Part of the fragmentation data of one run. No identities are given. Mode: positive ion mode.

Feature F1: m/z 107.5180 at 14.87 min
1. {86.0027, 350}
2. {95.0130, 999}
3. {96.0112, 200}
4. {96.9611, 171}
5. {97.9474, 257}
6. {98.0130, 178}

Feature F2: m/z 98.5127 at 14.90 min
1. {77.8738, 22}
2. {77.9991, 83}
3. {82.9875, 23}
4. {86.0078, 65}
5. {87.0045, 995}
6. {90.9484, 67}
7. {95.0126, 57}
8. {96.0102, 999}
9. {96.1209, 22}
10. {97.0097, 62}

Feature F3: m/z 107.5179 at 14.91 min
1. {77.0033, 379}
2. {78.9974, 368}
3. {86.0060, 999}
4. {87.0049, 299}
5. {88.9501, 172}
6. {93.0201, 448}
7. {95.0123, 838}
8. {96.0107, 413}
9. {97.0080, 379}
10. {97.9502, 390}
11. {98.0195, 655}
12. {99.0836, 172}

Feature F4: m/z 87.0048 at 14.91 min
1. {86.0056, 546}
2. {86.5091, 290}
3. {87.0044, 999}

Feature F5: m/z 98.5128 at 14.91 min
1. {77.9995, 83}
2. {86.0096, 41}
3. {87.0052, 971}
4. {90.9459, 27}
5. {95.0110, 48}
6. {96.0102, 999}
7. {97.0112, 29}

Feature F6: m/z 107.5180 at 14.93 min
1. {84.0153, 107}
2. {86.0086, 517}
3. {87.0062, 562}
4. {89.9396, 81}
5. {95.0125, 999}
6. {96.0105, 394}
7. {98.0170, 52}
8. {99.0150, 78}
9. {104.0183, 74}

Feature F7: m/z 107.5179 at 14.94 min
1. {82.0003, 105}
2. {86.0073, 999}
3. {86.1206, 105}
4. {87.0048, 449}
5. {88.9525, 224}
6. {95.0134, 409}
7. {96.0107, 199}
8. {97.9858, 94}
9. {98.0122, 101}
10. {99.0156, 87}
11. {104.0235, 181}

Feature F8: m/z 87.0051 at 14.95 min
1. {84.9587, 19}
2. {87.0054, 999}

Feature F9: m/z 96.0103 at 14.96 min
1. {76.9392, 28}
2. {86.0067, 134}
3. {87.0045, 999}
4. {87.0777, 22}
5. {88.9526, 47}
6. {90.9399, 35}
7. {94.0626, 61}
8. {96.0102, 810}

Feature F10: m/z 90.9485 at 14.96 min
1. {77.9980, 48}
2. {80.0200, 40}
3. {86.9404, 42}
4. {87.0046, 999}
5. {88.0229, 37}
6. {89.0011, 47}
7. {90.9479, 286}

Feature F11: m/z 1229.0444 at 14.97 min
1. {336.8085, 500}
2. {338.8474, 547}
3. {363.7855, 642}
4. {505.7589, 999}
5. {508.6639, 523}
6. {648.9312, 500}
7. {740.9504, 856}
8. {818.9870, 737}
9. {834.1259, 571}
10. {872.9376, 595}
11. {984.9646, 737}
12. {1065.6154, 523}
13. {1087.2496, 547}
14. {1096.7765, 547}
15. {1096.9750, 714}
16. {1097.9835, 690}
17. {1185.7842, 618}
18. {1215.6196, 547}

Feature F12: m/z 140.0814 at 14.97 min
1. {85.9486, 118}
2. {90.9484, 647}
3. {97.9680, 999}
4. {98.9725, 92}
5. {99.9487, 540}
6. {108.9585, 155}
7. {113.9647, 955}
8. {114.9706, 100}
9. {115.9782, 222}
10. {116.9729, 178}
11. {117.9574, 240}
12. {118.9462, 222}
13. {121.9565, 104}
14. {125.9444, 107}
15. {126.9579, 96}
16. {129.9832, 107}
17. {131.9728, 762}
18. {133.9571, 92}

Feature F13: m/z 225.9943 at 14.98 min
1. {89.9407, 77}
2. {97.9685, 109}
3. {113.9635, 249}
4. {115.9805, 143}
5. {118.9424, 236}
6. {141.9604, 524}
7. {145.9297, 181}
8. {159.9702, 999}
9. {161.9492, 92}
10. {161.9720, 209}
11. {163.9403, 415}
12. {179.9567, 179}
13. {181.9501, 533}
14. {182.9329, 81}
15. {182.9873, 187}
16. {184.9624, 109}
17. {186.9583, 198}
18. {204.9680, 464}

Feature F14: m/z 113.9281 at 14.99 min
1. {74.9416, 34}
2. {85.0773, 41}
3. {88.9539, 118}
4. {89.0020, 45}
5. {89.9496, 50}
6. {90.9489, 999}
7. {92.9482, 35}
8. {98.0077, 227}
9. {98.9498, 34}
10. {99.0111, 46}
11. {100.9454, 221}
12. {103.9451, 22}
13. {106.9641, 61}
14. {107.0117, 191}
15. {108.0123, 32}
16. {108.9619, 168}
17. {109.9557, 23}
18. {111.9723, 27}

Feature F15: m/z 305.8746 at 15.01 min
1. {127.8629, 84}
2. {128.8708, 114}
3. {161.8665, 105}
4. {179.8792, 81}
5. {187.8579, 94}
6. {215.9070, 90}
7. {226.8950, 156}
8. {234.8721, 105}
9. {235.8735, 137}
10. {246.8649, 94}
11. {252.8816, 124}
12. {253.8819, 999}
13. {254.8850, 180}
14. {264.8718, 96}
15. {280.8762, 86}
16. {281.8827, 219}
17. {282.8845, 309}
18. {283.8751, 84}

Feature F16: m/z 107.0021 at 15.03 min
1. {78.0008, 74}
2. {81.9358, 61}
3. {86.0059, 97}
4. {87.0051, 999}
5. {87.9402, 64}
6. {90.9023, 64}
7. {90.9482, 290}
8. {95.0123, 64}
9. {96.0079, 674}
10. {96.0682, 58}
11. {97.9534, 90}
12. {98.0151, 239}
13. {99.0154, 97}
14. {99.9491, 651}

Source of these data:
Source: Mus musculus
Mass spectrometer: maXis
Sample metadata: treatment: saline, Streptococcus; material: serum
Data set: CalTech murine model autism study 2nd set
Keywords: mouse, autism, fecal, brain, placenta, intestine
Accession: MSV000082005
